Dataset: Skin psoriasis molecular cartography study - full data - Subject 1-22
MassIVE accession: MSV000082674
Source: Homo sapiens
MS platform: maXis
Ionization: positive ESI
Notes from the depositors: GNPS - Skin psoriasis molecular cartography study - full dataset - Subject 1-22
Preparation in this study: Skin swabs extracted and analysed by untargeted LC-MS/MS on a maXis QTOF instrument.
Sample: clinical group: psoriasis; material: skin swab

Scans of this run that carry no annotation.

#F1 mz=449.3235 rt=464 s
125.0338  12
132.1009  9
150.0987  8
174.1311  14
187.1436  14
189.1040  8
280.2695  11
415.3003  11
431.3384  7
447.2411  9
447.3484  19
449.3226  100

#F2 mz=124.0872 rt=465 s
123.0599  3
123.0943  7
124.0373  27
124.0880  100

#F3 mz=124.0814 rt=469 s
106.0623  100

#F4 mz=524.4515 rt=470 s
95.0560  17
95.1309  11
133.0808  26
137.1304  29
141.1679  35
177.1108  50
177.1650  14
191.0400  24
207.1748  26
268.2211  16
283.1795  10
312.1122  18
425.2141  22
443.3765  10
453.3102  17
482.9330  31
507.3731  11
507.4261  100
509.4168  24
521.3788  15
522.3635  42
522.5976  41

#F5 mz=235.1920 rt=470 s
86.0966  100

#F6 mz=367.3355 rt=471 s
111.1170  19
125.1295  17
145.1092  26
149.0242  14
151.0159  24
185.1319  17
213.1617  17
234.2294  15
241.2018  10
247.2340  19
248.1342  14
256.2103  14
264.1439  15
271.2438  14
309.1774  10
331.2985  9
347.1805  7
349.2907  14
353.3517  16
367.3317  100

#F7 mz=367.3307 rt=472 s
93.0336  15
95.0867  14
99.0426  14
101.0590  4
113.0570  11
116.9679  11
131.0832  12
135.1155  12
147.1124  12
151.0271  15
159.1157  16
161.1262  13
163.1156  11
169.9779  11
186.1319  10
199.1435  4
219.2111  13
221.2212  10
255.2012  6
261.2557  7
265.0933  11
268.0886  4
335.2041  16
365.3064  10
367.3328  100

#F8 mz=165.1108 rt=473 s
107.0599  11
124.0365  8
124.0529  5
124.0878  33
125.0732  7
148.0865  7
149.0934  9
165.1125  100

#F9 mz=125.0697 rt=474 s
107.0623  18
125.0730  100

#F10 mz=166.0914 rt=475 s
124.0879  100
125.0735  25
131.0419  21
151.0169  14

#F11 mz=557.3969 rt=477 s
95.0887  89
99.0790  49
127.0694  52
146.9112  30
165.0946  69
175.1140  59
177.1156  61
181.1228  72
194.1174  42
205.1170  100
207.0342  62
225.0350  40
225.2198  36
227.1372  67
241.1460  68
263.1684  43
263.2421  39
325.3092  51
335.1872  39
355.0704  30
371.0914  57
398.2662  32
425.1810  30
437.3177  40
447.2653  62
453.3237  49
554.4540  56
555.3688  59

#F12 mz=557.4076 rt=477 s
159.1162  11
163.1155  7
181.1297  12
223.0536  7
243.0052  6
249.1628  3
279.1938  4
283.1570  6
285.1594  7
287.1028  8
303.0216  5
305.1309  6
313.2739  10
319.2241  13
322.8257  6
331.3068  11
372.0873  6
397.2740  5
421.1473  11
484.3593  6
518.9756  6
521.3998  17
523.1978  4
553.5398  4
554.3948  3
557.4023  100

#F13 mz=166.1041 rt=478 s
124.0858  100
125.0792  35
151.0176  49

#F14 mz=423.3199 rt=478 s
127.1161  96
131.0663  49
135.1194  100
155.1012  90
165.1315  77
175.1505  86
198.0972  86
201.1629  60
235.0973  97
263.2466  71
323.2403  100
327.7831  16
332.1725  89
336.2578  50
349.1924  96
382.2693  61
386.3860  27
387.1962  46
421.3155  53

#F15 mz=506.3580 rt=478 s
80.9687  18
119.0899  27
121.1030  100
191.1800  71
195.0980  44
227.1277  71
246.1171  45
339.1549  85
437.9281  64
439.1135  58
445.3210  30
464.3591  49
465.3497  49
481.3654  38
486.4028  44
489.2109  62
491.3757  37
504.3213  55
504.3675  70

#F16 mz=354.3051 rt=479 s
117.0740  5
131.0865  8
313.2924  18
314.2984  5
331.3046  100
332.3040  17
333.3060  5
349.3156  5
350.3230  4

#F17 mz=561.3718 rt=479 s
126.0282  5
158.0986  8
233.0130  6
249.1090  12
262.1432  5
267.1819  6
269.1477  8
305.1333  5
313.2791  5
320.1873  6
321.2457  6
348.9311  8
495.3647  4
543.4085  2
545.3586  3
559.3079  3
559.3702  6
561.3771  100

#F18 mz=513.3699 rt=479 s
139.0613  4
153.0503  8
163.0851  8
179.8817  5
191.1803  4
192.1856  6
213.1198  6
229.1147  3
237.1100  3
237.1488  5
247.1724  2
273.1665  4
276.1768  4
285.1944  6
297.2313  3
306.9301  3
366.1344  4
382.2989  5
453.3649  6
475.3638  6
511.3760  6
513.3745  100

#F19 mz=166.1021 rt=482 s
124.0621  6
124.0874  44
166.0984  100

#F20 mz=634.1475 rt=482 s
123.0426  24
174.1059  16
209.0352  14
228.0442  16
239.2268  15
253.1331  14
267.1728  16
269.2285  16
283.2617  18
289.1724  14
291.2133  16
301.0595  30
315.2276  17
347.2314  14
355.2215  14
372.1050  37
373.0768  17
374.0857  17
381.3562  19
384.2126  21
399.2464  17
420.0049  14
531.3708  14
535.4382  17
615.5218  20
631.3382  15
631.4459  20
634.1520  100

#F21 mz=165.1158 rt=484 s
124.0890  100
125.0737  18
148.0859  24
165.1175  34

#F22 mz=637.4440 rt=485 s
117.0889  13
141.0724  11
159.1167  9
173.1168  13
175.1258  7
177.0948  10
181.0820  7
183.1037  11
189.1147  11
211.0335  9
211.0935  12
215.1454  7
240.0847  8
275.1988  8
281.2145  8
295.1872  8
345.1300  10
361.1480  9
429.2763  7
449.3724  11
514.3552  7
548.3489  9
579.4146  7
581.4762  9
599.4149  10
634.4489  8
635.4326  14
637.4517  100

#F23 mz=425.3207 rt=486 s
97.0648  7
97.0996  5
109.0999  4
125.0545  9
137.1337  3
143.0690  13
149.1290  4
164.1548  4
189.1679  3
191.1786  5
192.1780  3
193.1614  4
203.1809  3
213.1797  3
216.1853  3
221.1855  4
227.1830  4
270.2260  3
274.2551  3
295.1121  3
295.3083  5
324.3489  4
366.3107  4
409.3284  4
410.3294  8
422.3911  3
422.7850  3
425.3219  100

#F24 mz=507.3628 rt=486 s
155.1508  10
160.1243  12
169.0879  15
223.1252  3
225.1098  17
233.2004  12
263.1495  4
275.2651  13
359.1711  13
365.1901  6
431.2479  4
445.3582  5
491.3258  5
505.3260  9
505.3760  18
507.3634  100

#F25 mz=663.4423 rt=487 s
101.0182  14
101.0927  15
117.0902  24
125.0917  14
157.0922  19
166.0934  19
167.0740  14
175.1276  11
183.0632  17
193.0771  12
209.0836  18
217.0889  17
247.1283  11
268.1661  11
273.0954  14
311.2947  12
322.9589  11
328.3253  11
377.2423  15
446.2527  11
477.3555  18
497.3810  13
625.4691  14
643.5760  25
644.4383  15
644.6023  17
661.4591  42
663.4514  100

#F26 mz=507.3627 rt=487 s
111.1162  14
123.0801  22
123.1196  14
178.1243  11
195.0975  14
197.0669  16
231.1836  10
248.1689  10
291.2141  20
307.1932  7
310.1095  5
359.2569  12
360.2623  13
364.3202  11
389.2986  14
407.3087  11
416.2597  16
449.3297  12
467.3653  10
489.3445  6
493.3908  14
504.3742  14
505.2336  5
505.3436  10
507.3648  100

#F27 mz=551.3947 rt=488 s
161.0922  11
184.0610  16
197.1182  11
201.1642  19
213.1190  10
243.1772  16
261.1916  17
265.1495  11
279.1980  10
293.1706  10
309.2268  13
359.1702  7
371.0905  10
405.1656  8
409.3169  7
481.2554  14
525.2786  8
548.3982  10
549.2867  6
549.3787  37
549.4350  9
551.3951  100

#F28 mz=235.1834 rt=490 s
86.0981  17
162.0911  3
175.0649  5
235.1795  100

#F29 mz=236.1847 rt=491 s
86.0942  100
137.0714  20
167.0826  21
175.0822  22
177.0468  40
179.1092  18

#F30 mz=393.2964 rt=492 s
100.1179  32
149.0248  100
150.0307  45
158.1086  23
167.0356  95
168.0419  32
189.0358  22
195.1050  18
198.8604  22
220.0702  10
279.1554  24
281.1691  29
309.2036  17
337.1703  23
357.3640  15
391.3190  17

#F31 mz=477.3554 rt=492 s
166.0966  4
167.0683  7
169.0688  9
171.0180  9
235.1818  6
236.0954  14
253.1339  2
261.1451  7
274.9260  2
281.0576  8
307.3023  8
364.1860  10
411.8658  5
428.3537  6
434.2527  5
460.3643  6
474.3684  7
474.9626  11
475.2602  6
477.3563  100

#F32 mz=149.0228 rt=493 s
121.0336  25
149.0247  100

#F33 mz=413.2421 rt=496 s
121.0610  10
161.1279  9
163.1047  12
165.0575  14
187.1452  13
189.0125  10
199.1518  10
201.0741  8
204.1751  14
257.1867  10
302.1416  9
313.2846  10
356.3143  6
393.3455  14
395.3587  21
396.3694  12
397.3403  4
410.4883  10
410.6984  5
411.3441  100

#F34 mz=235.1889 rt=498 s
86.0980  100

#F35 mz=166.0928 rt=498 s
124.0870  25
166.0955  100

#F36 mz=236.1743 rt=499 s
86.0965  100
117.0721  15
147.0110  7
177.0777  5

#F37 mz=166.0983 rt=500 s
124.0903  12
125.0694  10
125.0918  5
150.0499  4
166.0978  100

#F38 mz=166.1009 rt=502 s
124.0861  100
125.0868  13
148.0822  14

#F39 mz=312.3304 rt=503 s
135.1173  57
166.0932  88
219.1727  100
227.1199  45
270.0822  60
293.1740  43

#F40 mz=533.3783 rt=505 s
97.0685  6
131.0635  6
166.0930  6
175.1408  7
190.8958  4
221.9944  8
236.1380  7
249.1017  5
254.1014  8
259.2202  8
266.0920  2
274.1774  6
275.1353  3
277.1700  7
371.1173  3
441.6786  2
441.7353  4
489.7980  5
501.3892  6
516.4421  5
531.3582  3
531.4505  7
533.3826  100

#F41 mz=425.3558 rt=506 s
111.1125  7
135.1212  12
145.1103  12
149.0415  14
153.0598  16
207.0682  10
227.1994  10
239.1214  14
247.2405  6
253.1770  9
259.2522  11
265.1330  3
284.8135  10
299.1201  11
324.3312  12
370.1902  9
405.0229  5
409.3771  12
411.2976  9
423.3122  12
423.3626  7
425.3606  100

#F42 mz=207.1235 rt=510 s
124.0892  13
150.0589  10
165.1111  53
166.0989  26
166.1219  18
167.1234  11
207.1258  100

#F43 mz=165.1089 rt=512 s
124.0870  100
125.0828  64

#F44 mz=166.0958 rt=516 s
81.0418  2
108.9992  2
124.0850  6
131.0503  2
148.0880  1
151.0069  2
166.0976  100

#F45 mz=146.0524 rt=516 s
104.0452  100
121.9636  29
123.9663  40
130.0265  44
131.9659  16

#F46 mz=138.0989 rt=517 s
79.0188  86
93.0695  90
96.0789  100

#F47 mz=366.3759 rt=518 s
175.1293  12
233.1477  11
271.0387  22
284.2906  100
285.2982  61
309.0682  7
349.2076  6

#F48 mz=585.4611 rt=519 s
95.0485  51
97.1009  62
135.0819  71
166.0821  38
166.1065  100
168.1098  48
191.1797  37
268.8088  37
297.1606  19
305.1793  59
352.1839  57
355.2327  35
395.3641  57
396.3626  31
397.3925  23
441.3086  26
443.3824  50
445.3696  19
475.9911  43
527.4231  46
532.2878  30
549.4466  39
571.4214  49
571.4629  27
583.4611  32

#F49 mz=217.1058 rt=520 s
145.0896  15
153.9999  7
198.0753  21
201.1063  15
217.1040  100

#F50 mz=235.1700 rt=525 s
86.0958  100
87.0968  6
191.1191  6
193.1117  6
219.1041  6
233.1311  7

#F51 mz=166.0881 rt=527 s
124.0863  100
148.0916  28
150.0702  18
151.0137  13
